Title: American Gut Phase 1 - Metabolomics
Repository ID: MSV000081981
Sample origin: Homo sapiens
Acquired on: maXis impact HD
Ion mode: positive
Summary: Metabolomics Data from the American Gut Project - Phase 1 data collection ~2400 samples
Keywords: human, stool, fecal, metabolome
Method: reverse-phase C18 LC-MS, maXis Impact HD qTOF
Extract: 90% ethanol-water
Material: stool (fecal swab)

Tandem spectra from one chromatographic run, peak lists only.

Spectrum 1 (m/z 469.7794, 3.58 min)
moderate (15 to 50%) at m/z 177.1118; 144.0764; 461.7734; 210.1150; 243.1462; 254.1399.
intense (over 50%) at m/z 89.0600; 188.1026; 133.0854; 461.2676.

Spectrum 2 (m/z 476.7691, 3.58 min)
moderate (15 to 50%) at m/z 133.0846; 177.1133; 468.2542; 103.0354; 188.1027; 239.1190; 221.1381; 235.1183; 468.7578.
intense (over 50%) at m/z 89.0594.

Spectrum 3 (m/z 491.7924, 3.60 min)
moderate (15 to 50%) at m/z 177.1111; 188.1035; 483.7790; 166.0910; 481.3015; 232.1292; 210.1156.
intense (over 50%) at m/z 89.0596; 133.0853; 483.2831.

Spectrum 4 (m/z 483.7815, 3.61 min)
faint (up to 15%) at m/z 144.0765; 243.1529.
moderate (15 to 50%) at m/z 177.1113; 188.1031; 210.1171; 166.0899; 221.1408; 134.0877.
intense (over 50%) at m/z 133.0851; 89.0598.

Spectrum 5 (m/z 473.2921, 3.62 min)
faint (up to 15%) at m/z 80.0533; 131.0690; 87.0419.
moderate (15 to 50%) at m/z 177.1124; 155.0977; 221.1347; 102.0683; 199.1262.
intense (over 50%) at m/z 133.0853; 89.0590.

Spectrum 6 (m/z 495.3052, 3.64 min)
faint (up to 15%) at m/z 124.0804; 146.0927.
moderate (15 to 50%) at m/z 155.0999; 102.0671; 221.1384; 199.1232; 87.0428.
intense (over 50%) at m/z 133.0858; 89.0598; 177.1117.

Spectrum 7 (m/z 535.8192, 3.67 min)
moderate (15 to 50%) at m/z 527.8023; 254.1425; 524.8346; 144.0765; 232.1274.
intense (over 50%) at m/z 133.0856; 89.0591; 527.3054; 535.8180; 177.1117.

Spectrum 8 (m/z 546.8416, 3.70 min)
faint (up to 15%) at m/z 309.1890; 232.1303; 199.1234; 144.0768.
moderate (15 to 50%) at m/z 177.1133; 545.2912; 221.1385; 210.1177.
intense (over 50%) at m/z 89.0596; 133.0849.

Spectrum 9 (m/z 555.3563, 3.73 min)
moderate (15 to 50%) at m/z 546.8359; 188.1048; 547.3457; 549.8229; 103.0410; 276.1525.
intense (over 50%) at m/z 89.0598; 133.0851; 177.1109; 549.3192.

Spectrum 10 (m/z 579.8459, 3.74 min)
moderate (15 to 50%) at m/z 177.1114; 568.8568; 571.8341; 221.1395; 166.0916; 232.1284.
intense (over 50%) at m/z 579.8454; 571.3316; 133.0852; 89.0593.

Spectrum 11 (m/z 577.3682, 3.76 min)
moderate (15 to 50%) at m/z 569.3617; 571.8366; 193.0505; 575.3179; 221.1432.
intense (over 50%) at m/z 89.0598; 133.0842; 568.8574; 571.3264; 177.1096.

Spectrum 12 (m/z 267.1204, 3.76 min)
faint (up to 15%) at m/z 207.1008; 220.0316; 222.1141; 171.1016; 148.0047; 185.1203.
moderate (15 to 50%) at m/z 125.0982.
intense (over 50%) at m/z 267.1209.

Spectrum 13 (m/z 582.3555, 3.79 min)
faint (up to 15%) at m/z 265.1632; 124.0808; 199.1273; 580.3519.
moderate (15 to 50%) at m/z 221.1374; 155.0985; 243.1492.
intense (over 50%) at m/z 133.0855; 177.1109; 89.0597.

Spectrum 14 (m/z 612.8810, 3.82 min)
moderate (15 to 50%) at m/z 611.3273; 265.1659; 166.0930; 295.6913; 221.1377; 232.1302; 612.8724.
intense (over 50%) at m/z 133.0849; 89.0598; 177.1101.

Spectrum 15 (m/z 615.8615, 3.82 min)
moderate (15 to 50%) at m/z 221.1356; 166.0912; 210.1166; 265.1614; 199.1270; 188.1017; 613.3799.
intense (over 50%) at m/z 133.0845; 89.0596; 177.1124.

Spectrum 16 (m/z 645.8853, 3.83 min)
moderate (15 to 50%) at m/z 643.4080; 177.1124; 637.3730; 635.3954; 643.9103; 637.8724; 634.8970.
intense (over 50%) at m/z 645.8851; 89.0590; 133.0843.

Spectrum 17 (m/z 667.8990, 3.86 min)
moderate (15 to 50%) at m/z 665.9292; 665.4189; 657.4155; 656.9100; 659.3842; 659.8892; 221.1361.
intense (over 50%) at m/z 667.8967; 133.0849; 89.0605.

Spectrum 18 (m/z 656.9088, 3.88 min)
faint (up to 15%) at m/z 265.1662.
moderate (15 to 50%) at m/z 655.3536; 131.0700; 656.9075; 210.1169; 221.1349; 124.0812.
intense (over 50%) at m/z 133.0853; 177.1114; 89.0589.

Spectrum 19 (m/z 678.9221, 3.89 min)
faint (up to 15%) at m/z 210.1136.
moderate (15 to 50%) at m/z 221.1408; 678.9120; 677.3642; 265.1697; 188.1064; 166.0929.
intense (over 50%) at m/z 89.0592; 133.0858; 177.1121.

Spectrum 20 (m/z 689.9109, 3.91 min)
moderate (15 to 50%) at m/z 144.0777; 687.9268; 265.1623; 681.4015; 679.4294.
intense (over 50%) at m/z 133.0873; 687.4357; 89.0594; 689.9148; 177.1136.

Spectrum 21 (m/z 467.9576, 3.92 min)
faint (up to 15%) at m/z 164.1120; 155.1000; 221.1387.
moderate (15 to 50%) at m/z 124.0782; 177.1104; 435.2604; 453.2630.
intense (over 50%) at m/z 133.0853; 215.1264; 89.0581.

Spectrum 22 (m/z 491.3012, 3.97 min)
moderate (15 to 50%) at m/z 124.0804; 155.1001; 221.1395; 102.0671; 199.1267; 146.0925.
intense (over 50%) at m/z 133.0850; 89.0595; 177.1106; 489.2296.

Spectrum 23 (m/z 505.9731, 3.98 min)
faint (up to 15%) at m/z 146.0938; 80.0535; 221.1361; 166.0930.
moderate (15 to 50%) at m/z 102.0686; 155.0996; 124.0803.
intense (over 50%) at m/z 133.0852; 89.0596; 177.1124.

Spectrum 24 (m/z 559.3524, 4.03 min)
faint (up to 15%) at m/z 523.3123; 133.0847; 259.1530; 557.3130; 89.0590; 557.6440; 197.1165.
moderate (15 to 50%) at m/z 541.3203; 559.3516.
intense (over 50%) at m/z 215.1280.

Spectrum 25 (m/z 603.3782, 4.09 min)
faint (up to 15%) at m/z 133.0849; 303.1822; 197.1159; 601.6687; 89.0605.
moderate (15 to 50%) at m/z 603.3784; 585.3517; 177.1113; 601.3449.
intense (over 50%) at m/z 215.1284.

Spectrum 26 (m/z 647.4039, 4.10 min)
faint (up to 15%) at m/z 259.1517; 629.3763; 216.1303; 89.0593; 177.1138; 133.0883.
moderate (15 to 50%) at m/z 647.4030; 611.3604; 303.1804.
intense (over 50%) at m/z 215.1278.

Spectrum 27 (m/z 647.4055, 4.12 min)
faint (up to 15%) at m/z 611.3634; 133.0838; 197.1189.
moderate (15 to 50%) at m/z 647.4095; 303.1800; 347.2066; 216.1328; 259.1564; 629.3765.
intense (over 50%) at m/z 215.1268.

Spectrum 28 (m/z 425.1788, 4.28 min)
faint (up to 15%) at m/z 365.1504; 305.1317; 163.1105; 215.1258; 89.0601; 117.0915; 303.1750; 145.0984; 155.1001.
intense (over 50%) at m/z 425.1806.

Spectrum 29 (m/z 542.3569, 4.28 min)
faint (up to 15%) at m/z 155.0987; 229.1426; 314.8625; 117.0892; 115.0769; 128.9878.
moderate (15 to 50%) at m/z 542.3594; 200.1340; 507.3109.
intense (over 50%) at m/z 199.1326.

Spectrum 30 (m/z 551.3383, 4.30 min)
faint (up to 15%) at m/z 300.1836.
moderate (15 to 50%) at m/z 549.3627; 548.3135; 80.0553; 200.1408; 299.1714; 540.3199; 383.1021; 243.1652.
intense (over 50%) at m/z 199.1316.

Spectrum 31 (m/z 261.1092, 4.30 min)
faint (up to 15%) at m/z 199.1738; 218.9649; 81.0687; 194.9819; 179.9926; 185.1197; 94.0379; 247.9013.
moderate (15 to 50%) at m/z 173.0161.
intense (over 50%) at m/z 261.1070.

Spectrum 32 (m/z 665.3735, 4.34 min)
faint (up to 15%) at m/z 663.3943; 381.2500; 315.1884; 663.3107; 361.1070; 133.0904; 134.0891; 651.2812; 609.0837.
intense (over 50%) at m/z 665.3696.

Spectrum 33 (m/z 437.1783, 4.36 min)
faint (up to 15%) at m/z 425.8572; 377.1578; 429.2558; 317.1330; 211.1109; 435.5347; 116.0841; 146.0807; 373.7335.
intense (over 50%) at m/z 437.1833.

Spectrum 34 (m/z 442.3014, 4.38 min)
faint (up to 15%) at m/z 442.2997; 144.1091; 177.1132; 381.1359; 379.1705; 205.1573; 371.2447; 210.1121.
moderate (15 to 50%) at m/z 425.2710.
intense (over 50%) at m/z 143.1052.

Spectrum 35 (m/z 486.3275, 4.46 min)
faint (up to 15%) at m/z 484.2030; 80.0557; 151.0519; 133.0976; 226.1684; 180.0949; 215.1325.
moderate (15 to 50%) at m/z 484.2443.
intense (over 50%) at m/z 143.1079; 486.3329.

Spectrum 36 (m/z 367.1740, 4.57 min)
moderate (15 to 50%) at m/z 225.1510; 107.0865; 83.0101; 279.1480; 123.1156; 229.0100; 251.1243; 292.0801; 358.1057.
intense (over 50%) at m/z 307.1577.

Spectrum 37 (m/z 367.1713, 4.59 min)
faint (up to 15%) at m/z 159.1143; 247.1295; 107.0864; 292.9266; 296.1279; 225.1466; 321.8364; 165.1291.
moderate (15 to 50%) at m/z 307.1521.
intense (over 50%) at m/z 367.1768.

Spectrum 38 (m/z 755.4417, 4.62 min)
faint (up to 15%) at m/z 429.1191; 753.4430; 143.1075; 107.0858; 271.0849; 521.1862; 144.0731; 149.1299; 614.2532.
intense (over 50%) at m/z 755.4359.

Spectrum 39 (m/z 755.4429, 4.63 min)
faint (up to 15%) at m/z 143.0843; 680.0005; 163.0638; 227.0485; 429.1148; 385.2241; 346.1684; 395.1846.
moderate (15 to 50%) at m/z 303.1690.
intense (over 50%) at m/z 755.4360.

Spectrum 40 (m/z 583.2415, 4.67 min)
intense (over 50%) at m/z 143.0864; 177.1135; 523.2159; 263.1827; 124.0790; 129.0711; 463.2053; 563.2626; 405.2083; 161.1311.

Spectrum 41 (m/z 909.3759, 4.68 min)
faint (up to 15%) at m/z 456.1206; 191.1175; 906.4156; 249.0633; 121.0679; 801.7849; 479.2452; 546.6349; 719.4307.
intense (over 50%) at m/z 909.3774.

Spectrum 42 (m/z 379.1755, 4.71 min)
faint (up to 15%) at m/z 362.2838; 263.1631; 343.2683; 261.1373; 111.0815; 175.0750.
moderate (15 to 50%) at m/z 361.2918; 320.1500; 319.1515.
intense (over 50%) at m/z 379.1772.

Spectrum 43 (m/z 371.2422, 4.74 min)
faint (up to 15%) at m/z 327.1413; 369.2166; 158.9933; 310.1815; 347.9843; 369.1629; 131.0867; 126.0014.
moderate (15 to 50%) at m/z 237.1476.
intense (over 50%) at m/z 371.2408.

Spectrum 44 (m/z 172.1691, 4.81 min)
faint (up to 15%) at m/z 131.9272; 132.0046; 132.0330; 160.8302; 169.1500.
moderate (15 to 50%) at m/z 130.0612.
intense (over 50%) at m/z 172.1676.

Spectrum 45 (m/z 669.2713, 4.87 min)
faint (up to 15%) at m/z 133.0887; 546.2848; 169.1268; 549.2390; 227.1432; 293.1848; 496.1587; 169.0986; 341.2613.
intense (over 50%) at m/z 669.2745.

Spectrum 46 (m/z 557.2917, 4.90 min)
faint (up to 15%) at m/z 521.3737; 554.2751; 213.1422; 175.1321; 172.1268; 466.3123; 356.8091; 538.2735; 126.0928.
intense (over 50%) at m/z 557.2927.

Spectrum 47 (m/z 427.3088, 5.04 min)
faint (up to 15%) at m/z 410.2821; 89.0597; 427.3079; 133.0832; 173.1441; 411.2863.
moderate (15 to 50%) at m/z 409.2802; 172.1411.
intense (over 50%) at m/z 171.1373.

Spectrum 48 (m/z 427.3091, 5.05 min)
faint (up to 15%) at m/z 172.1409; 410.2834; 133.0857; 427.3074; 177.1099; 89.0610; 303.2161.
moderate (15 to 50%) at m/z 409.2795.
intense (over 50%) at m/z 171.1376.

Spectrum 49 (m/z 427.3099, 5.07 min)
faint (up to 15%) at m/z 172.1407; 409.2796; 410.2817; 89.0585; 133.0859; 303.2155; 427.3163.
intense (over 50%) at m/z 171.1374.

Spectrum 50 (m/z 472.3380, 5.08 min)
faint (up to 15%) at m/z 453.3069; 172.1412; 470.3313; 454.3089; 133.0861; 89.0597; 177.1126; 472.3379.
intense (over 50%) at m/z 171.1373.

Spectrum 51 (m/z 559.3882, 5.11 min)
faint (up to 15%) at m/z 172.1412; 542.3615; 133.0855; 89.0590; 177.1112; 543.3648; 303.2156.
moderate (15 to 50%) at m/z 541.3585; 559.3890.
intense (over 50%) at m/z 171.1375.

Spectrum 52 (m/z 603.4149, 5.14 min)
faint (up to 15%) at m/z 172.1412; 586.3868; 133.0851; 89.0592; 177.1124; 587.3915; 303.2204.
moderate (15 to 50%) at m/z 603.4147; 585.3853.
intense (over 50%) at m/z 171.1375.

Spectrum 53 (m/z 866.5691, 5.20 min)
faint (up to 15%) at m/z 89.0610; 849.5438; 133.0835; 172.1409; 87.0407; 863.4654; 215.1628; 745.4902.
intense (over 50%) at m/z 171.1370; 866.5673.

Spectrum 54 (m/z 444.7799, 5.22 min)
faint (up to 15%) at m/z 89.0588; 193.0513; 172.1398; 277.2238; 133.0855; 429.1181; 127.1183; 233.0669; 427.2810.
intense (over 50%) at m/z 171.1375.

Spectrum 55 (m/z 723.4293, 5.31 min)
faint (up to 15%) at m/z 169.1024; 413.2538; 133.0860; 321.2422; 721.3358; 171.1374; 716.2789.
moderate (15 to 50%) at m/z 412.2526; 721.4422.
intense (over 50%) at m/z 411.2507.

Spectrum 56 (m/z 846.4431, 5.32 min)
faint (up to 15%) at m/z 437.1951; 433.2311; 844.4331; 120.0920.
moderate (15 to 50%) at m/z 135.0797; 432.2426; 281.1389; 416.2133.
intense (over 50%) at m/z 415.2088; 119.0849.

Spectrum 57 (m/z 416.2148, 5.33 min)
faint (up to 15%) at m/z 135.0798; 120.0885; 281.1343; 133.0642; 121.0937; 129.0563; 136.0845; 147.0629; 107.0850.
intense (over 50%) at m/z 119.0854.

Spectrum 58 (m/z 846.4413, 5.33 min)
faint (up to 15%) at m/z 844.3605; 147.0637.
moderate (15 to 50%) at m/z 416.2142; 119.0864; 432.2349; 135.0817; 433.2457; 437.1985; 281.1369.
intense (over 50%) at m/z 415.2104.

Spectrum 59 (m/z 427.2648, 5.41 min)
faint (up to 15%) at m/z 408.2514; 365.2127; 254.2531; 409.2484; 255.2494; 221.1370; 279.2334.
moderate (15 to 50%) at m/z 286.2474; 427.2664.
intense (over 50%) at m/z 285.2414.

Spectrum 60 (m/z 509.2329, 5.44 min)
faint (up to 15%) at m/z 323.2679; 156.0885; 180.1185; 148.0564; 100.0836; 389.2071; 87.0440.
moderate (15 to 50%) at m/z 348.2264; 329.1722.
intense (over 50%) at m/z 509.2377.

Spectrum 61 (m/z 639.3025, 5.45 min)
faint (up to 15%) at m/z 519.2469; 579.2742; 582.2682; 319.1901; 339.1949; 133.0903; 559.2736; 581.2444.
moderate (15 to 50%) at m/z 259.1680.
intense (over 50%) at m/z 639.3027.

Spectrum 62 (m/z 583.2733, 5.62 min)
faint (up to 15%) at m/z 461.2441; 401.2335; 403.2079; 159.1151; 171.1334.
moderate (15 to 50%) at m/z 521.2707; 463.2327; 523.2545.
intense (over 50%) at m/z 583.2768; 581.2933.

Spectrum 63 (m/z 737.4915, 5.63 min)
faint (up to 15%) at m/z 679.3033; 215.1100; 297.1940; 89.0584; 680.2885; 679.2581; 207.1153; 371.1701; 277.2296.
intense (over 50%) at m/z 737.4966.

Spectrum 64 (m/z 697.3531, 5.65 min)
faint (up to 15%) at m/z 697.3452; 695.3489; 349.1770; 373.1634; 89.0597; 91.0563; 227.1966.
moderate (15 to 50%) at m/z 372.1664; 357.1484.
intense (over 50%) at m/z 371.1656.

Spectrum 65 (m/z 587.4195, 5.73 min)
faint (up to 15%) at m/z 200.1721; 570.3921; 133.0855; 89.0592; 177.1110; 571.3904; 331.2463.
moderate (15 to 50%) at m/z 569.3895; 587.4193.
intense (over 50%) at m/z 199.1688.

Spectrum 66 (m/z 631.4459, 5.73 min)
faint (up to 15%) at m/z 613.4158; 200.1721; 89.0592; 133.0854; 614.4193; 177.1112; 463.2516; 331.2467.
moderate (15 to 50%) at m/z 631.4469.
intense (over 50%) at m/z 199.1688.

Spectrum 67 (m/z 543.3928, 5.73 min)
faint (up to 15%) at m/z 200.1722; 543.3939; 526.3661; 133.0851; 89.0594; 177.1123; 527.3672; 331.2479.
moderate (15 to 50%) at m/z 525.3630.
intense (over 50%) at m/z 199.1686.

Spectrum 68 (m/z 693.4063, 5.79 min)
faint (up to 15%) at m/z 691.4566; 371.1602; 199.1684; 171.1363; 451.2328; 322.2458; 636.3912; 476.7199; 635.4034.
intense (over 50%) at m/z 693.4035.

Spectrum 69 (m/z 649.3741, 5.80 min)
faint (up to 15%) at m/z 287.1974; 647.4228; 227.1805; 646.4205; 345.2067; 271.1650; 527.3278; 325.2587; 131.0834.
intense (over 50%) at m/z 649.3779.

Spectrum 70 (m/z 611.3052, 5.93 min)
faint (up to 15%) at m/z 608.3715; 550.3098; 549.2922; 609.3685; 432.2510.
moderate (15 to 50%) at m/z 551.2789; 552.2828; 491.2550.
intense (over 50%) at m/z 611.3115; 609.3187.

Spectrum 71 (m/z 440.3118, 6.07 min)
faint (up to 15%) at m/z 299.3011; 319.1845; 380.2184.
moderate (15 to 50%) at m/z 379.2091; 397.2715; 177.1598; 440.3145; 284.2917.
intense (over 50%) at m/z 438.2954; 266.2854.

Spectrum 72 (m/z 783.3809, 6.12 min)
faint (up to 15%) at m/z 663.3318; 779.4056; 722.3753; 723.3687; 171.1363; 780.3875; 543.2949.
moderate (15 to 50%) at m/z 603.3121.
intense (over 50%) at m/z 783.3870; 781.3962.

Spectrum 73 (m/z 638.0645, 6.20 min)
moderate (15 to 50%) at m/z 636.0794; 635.4041; 221.1378; 636.4050; 85.0998; 632.3912.
intense (over 50%) at m/z 89.0592; 638.0598; 133.0857; 177.1123.

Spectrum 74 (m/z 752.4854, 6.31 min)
faint (up to 15%) at m/z 551.3037; 749.4490; 227.1997; 749.9517; 228.2039.
intense (over 50%) at m/z 752.4857.

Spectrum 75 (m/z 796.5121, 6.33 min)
faint (up to 15%) at m/z 227.1994; 133.0860; 793.4834; 792.5650; 595.3275; 228.2046; 793.9872; 793.5525.
intense (over 50%) at m/z 796.5126.

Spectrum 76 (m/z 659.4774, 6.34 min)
faint (up to 15%) at m/z 228.2036; 641.4478; 133.0852; 89.0593; 642.4516; 177.1122; 463.2524; 229.2070.
moderate (15 to 50%) at m/z 659.4780.
intense (over 50%) at m/z 227.2001.

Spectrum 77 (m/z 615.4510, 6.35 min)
faint (up to 15%) at m/z 598.4246; 133.0857; 89.0595; 177.1115; 229.2062; 553.3970.
moderate (15 to 50%) at m/z 615.4524; 597.4223; 228.2036.
intense (over 50%) at m/z 227.2003.

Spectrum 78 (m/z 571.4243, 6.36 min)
faint (up to 15%) at m/z 571.4245; 554.3990; 133.0855; 89.0597; 177.1117; 229.2063; 555.3990.
moderate (15 to 50%) at m/z 553.3952; 228.2036.
intense (over 50%) at m/z 227.2003.

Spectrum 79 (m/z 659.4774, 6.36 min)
faint (up to 15%) at m/z 641.4485; 89.0593; 133.0857; 642.4512; 597.4196; 177.1117; 229.2056.
moderate (15 to 50%) at m/z 659.4780; 228.2032.
intense (over 50%) at m/z 227.2002.

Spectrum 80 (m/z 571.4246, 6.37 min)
faint (up to 15%) at m/z 571.4254; 554.3975; 133.0854; 89.0592; 177.1115; 229.2065; 509.3690.
moderate (15 to 50%) at m/z 553.3951; 228.2035.
intense (over 50%) at m/z 227.2000.

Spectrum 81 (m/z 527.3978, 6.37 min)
faint (up to 15%) at m/z 509.3688; 527.3979; 510.3725; 133.0855; 89.0594; 229.2064; 177.1109.
moderate (15 to 50%) at m/z 228.2036.
intense (over 50%) at m/z 227.2002.

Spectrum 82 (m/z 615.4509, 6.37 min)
faint (up to 15%) at m/z 597.4210; 615.4503; 89.0593; 598.4250; 133.0851; 177.1119; 553.3953; 599.4288.
moderate (15 to 50%) at m/z 228.2037.
intense (over 50%) at m/z 227.2002.

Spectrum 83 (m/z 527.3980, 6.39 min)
faint (up to 15%) at m/z 527.3981; 510.3720; 133.0855; 89.0594; 177.1117; 229.2074; 511.3731.
moderate (15 to 50%) at m/z 509.3673; 228.2034.
intense (over 50%) at m/z 227.2000.

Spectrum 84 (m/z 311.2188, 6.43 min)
faint (up to 15%) at m/z 236.2096; 309.2072; 97.1026; 124.0873; 293.0996; 79.0554; 135.1135; 111.0623; 270.1293.
intense (over 50%) at m/z 311.2198.

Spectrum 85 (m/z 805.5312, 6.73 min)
faint (up to 15%) at m/z 729.3958; 89.0586; 133.0856; 801.5823; 571.3257; 149.1310; 749.4172; 369.2759; 802.5755.
intense (over 50%) at m/z 805.5278.

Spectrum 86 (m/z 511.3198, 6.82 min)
faint (up to 15%) at m/z 256.2330; 227.1983; 133.0840; 89.0600; 500.3229; 500.8266; 166.0893; 211.2021.
intense (over 50%) at m/z 511.3168; 255.2310.

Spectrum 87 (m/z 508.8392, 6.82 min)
faint (up to 15%) at m/z 89.0608; 133.0850; 507.2972; 227.2001; 337.2289; 95.0868; 506.3142; 177.1123.
moderate (15 to 50%) at m/z 256.2351.
intense (over 50%) at m/z 255.2312.

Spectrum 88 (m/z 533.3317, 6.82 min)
faint (up to 15%) at m/z 530.8496; 227.2021; 256.2337; 133.0867; 325.2745; 522.3351.
moderate (15 to 50%) at m/z 531.3838; 531.3530.
intense (over 50%) at m/z 533.3304; 255.2323.

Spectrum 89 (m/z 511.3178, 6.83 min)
faint (up to 15%) at m/z 256.2370; 89.0598; 508.8394; 509.3066; 333.1968; 117.0925; 177.1163.
moderate (15 to 50%) at m/z 227.2006.
intense (over 50%) at m/z 511.3174; 255.2310.

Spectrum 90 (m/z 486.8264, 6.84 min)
faint (up to 15%) at m/z 133.0848; 89.0589; 211.2056; 485.3167; 177.1110; 478.8210; 478.3075; 373.2156.
moderate (15 to 50%) at m/z 256.2341.
intense (over 50%) at m/z 255.2308.

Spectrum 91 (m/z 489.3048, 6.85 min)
faint (up to 15%) at m/z 256.2364; 133.0842; 487.3660; 211.2033; 487.3242; 89.0597; 227.1996; 123.1155.
intense (over 50%) at m/z 489.3043; 255.2319.

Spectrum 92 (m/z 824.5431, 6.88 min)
faint (up to 15%) at m/z 256.2339; 820.5939; 255.2315; 595.3320; 821.5892.
intense (over 50%) at m/z 824.5433.

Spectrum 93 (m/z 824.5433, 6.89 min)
faint (up to 15%) at m/z 255.2318; 820.5868; 256.2347; 595.3334; 821.5887.
intense (over 50%) at m/z 824.5441.

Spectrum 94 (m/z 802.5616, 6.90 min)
faint (up to 15%) at m/z 256.2360; 802.5601; 133.0855; 89.0591; 177.1115; 257.2374; 221.1368; 387.3100; 299.2605.
intense (over 50%) at m/z 255.2318.

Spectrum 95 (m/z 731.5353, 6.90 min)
faint (up to 15%) at m/z 713.5062; 133.0856; 89.0592; 714.5053; 177.1145; 507.2783; 257.2368.
moderate (15 to 50%) at m/z 731.5370; 256.2356.
intense (over 50%) at m/z 255.2318.

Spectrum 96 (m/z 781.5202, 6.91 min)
faint (up to 15%) at m/z 781.5212; 551.3033.
intense (over 50%) at m/z 779.5135.

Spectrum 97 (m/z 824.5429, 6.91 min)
faint (up to 15%) at m/z 255.2346; 820.5891; 256.2340; 595.3227.
intense (over 50%) at m/z 824.5432.

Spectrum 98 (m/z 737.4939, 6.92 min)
faint (up to 15%) at m/z 737.4938; 507.2767.
intense (over 50%) at m/z 735.4871.

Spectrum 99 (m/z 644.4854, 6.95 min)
faint (up to 15%) at m/z 625.4534; 133.0859; 626.4571; 89.0596; 644.4856; 419.2270; 257.2380.
moderate (15 to 50%) at m/z 642.4792; 256.2350.
intense (over 50%) at m/z 255.2316.

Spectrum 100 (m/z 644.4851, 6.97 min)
faint (up to 15%) at m/z 625.4523; 626.4554; 89.0593; 133.0852; 644.4843; 257.2369; 419.2263.
moderate (15 to 50%) at m/z 642.4796; 256.2346.
intense (over 50%) at m/z 255.2314.

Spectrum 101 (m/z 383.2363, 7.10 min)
moderate (15 to 50%) at m/z 165.0921; 381.3069; 137.1266; 183.1370; 241.1969; 95.0873.
intense (over 50%) at m/z 293.2053; 161.1327; 381.2271; 381.3284.

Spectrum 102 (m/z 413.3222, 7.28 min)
faint (up to 15%) at m/z 233.2221; 411.2293; 235.2395; 97.1014; 123.1173; 315.2763; 85.0993; 111.1144; 175.1365.
intense (over 50%) at m/z 413.3233.

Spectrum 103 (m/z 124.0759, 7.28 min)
intense (over 50%) at m/z 81.0715; 83.0588.

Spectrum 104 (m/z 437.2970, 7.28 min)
moderate (15 to 50%) at m/z 317.2483; 239.1537; 435.3018; 307.2617; 351.3335; 241.1804; 287.7010.
intense (over 50%) at m/z 377.2670; 98.9857; 378.2638.

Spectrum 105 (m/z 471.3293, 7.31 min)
faint (up to 15%) at m/z 468.2776; 233.1505; 151.1099; 133.0965; 305.1227; 204.0869; 217.1904.
moderate (15 to 50%) at m/z 469.3050; 469.2588.
intense (over 50%) at m/z 471.3280.

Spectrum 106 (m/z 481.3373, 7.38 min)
faint (up to 15%) at m/z 177.1121; 80.0541; 285.2660; 95.0837; 479.3364; 87.0432.
moderate (15 to 50%) at m/z 89.0592; 284.2663; 133.0854.
intense (over 50%) at m/z 283.2630.

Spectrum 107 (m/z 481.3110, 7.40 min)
faint (up to 15%) at m/z 177.1116; 221.1380; 239.2374; 87.0457; 85.0991.
moderate (15 to 50%) at m/z 133.0846; 284.2671; 89.0595.
intense (over 50%) at m/z 283.2622; 481.3078.

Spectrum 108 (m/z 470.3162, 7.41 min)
faint (up to 15%) at m/z 470.3124; 239.2389; 95.0863; 210.1193; 254.1439; 133.0870; 89.0561; 188.0991.
moderate (15 to 50%) at m/z 284.2675.
intense (over 50%) at m/z 283.2630.

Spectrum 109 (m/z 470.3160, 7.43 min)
faint (up to 15%) at m/z 133.0854; 239.2348; 144.0768; 89.0592; 95.0825; 177.1095; 81.0725; 210.1176.
moderate (15 to 50%) at m/z 284.2672.
intense (over 50%) at m/z 283.2627.

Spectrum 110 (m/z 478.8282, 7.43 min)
faint (up to 15%) at m/z 239.2455; 98.9829; 177.1108; 276.1499; 166.0868; 133.0834; 199.1267; 255.2303.
moderate (15 to 50%) at m/z 284.2723.
intense (over 50%) at m/z 283.2633.

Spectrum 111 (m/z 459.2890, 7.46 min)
faint (up to 15%) at m/z 283.2553; 133.0836; 284.2684; 218.2058; 177.1143; 354.3182; 151.0928; 252.7342; 329.1819.
intense (over 50%) at m/z 459.2928.

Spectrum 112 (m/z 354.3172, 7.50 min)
faint (up to 15%) at m/z 147.0832; 101.0437; 277.1032.
moderate (15 to 50%) at m/z 313.2863; 77.0073; 131.0912; 333.3018; 332.3082.
intense (over 50%) at m/z 331.2990; 354.3192.

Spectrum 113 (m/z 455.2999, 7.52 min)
faint (up to 15%) at m/z 89.0585; 267.1866; 171.1402; 453.7791; 205.0904; 287.2751; 219.9748; 452.5125; 431.8284.
intense (over 50%) at m/z 455.3018.

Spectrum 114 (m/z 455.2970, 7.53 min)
faint (up to 15%) at m/z 181.9978; 169.1170; 110.0688; 345.0451; 316.1293; 95.0843; 173.1510; 231.2039; 244.8786.
intense (over 50%) at m/z 455.3004.

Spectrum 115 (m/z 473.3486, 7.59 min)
faint (up to 15%) at m/z 231.2019; 189.1287; 215.1290; 124.0461; 178.1156.
moderate (15 to 50%) at m/z 471.3274; 473.3459; 284.2688; 470.3185.
intense (over 50%) at m/z 283.2612.

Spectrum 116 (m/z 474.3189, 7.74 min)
faint (up to 15%) at m/z 463.8269; 89.0576; 137.0618; 309.2412; 161.0473; 309.1793.
moderate (15 to 50%) at m/z 459.3668; 310.2850.
intense (over 50%) at m/z 309.2802; 474.3133.

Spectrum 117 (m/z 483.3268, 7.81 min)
faint (up to 15%) at m/z 117.0900; 124.0854; 481.5663; 480.5516; 227.1305; 233.1702; 110.0698; 351.9920.
intense (over 50%) at m/z 481.3515; 483.3332.

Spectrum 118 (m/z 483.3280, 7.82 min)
faint (up to 15%) at m/z 89.0602; 175.1361; 313.1594; 119.0907; 335.2392; 403.0012; 364.3402; 159.1237.
intense (over 50%) at m/z 481.3482; 483.3309.
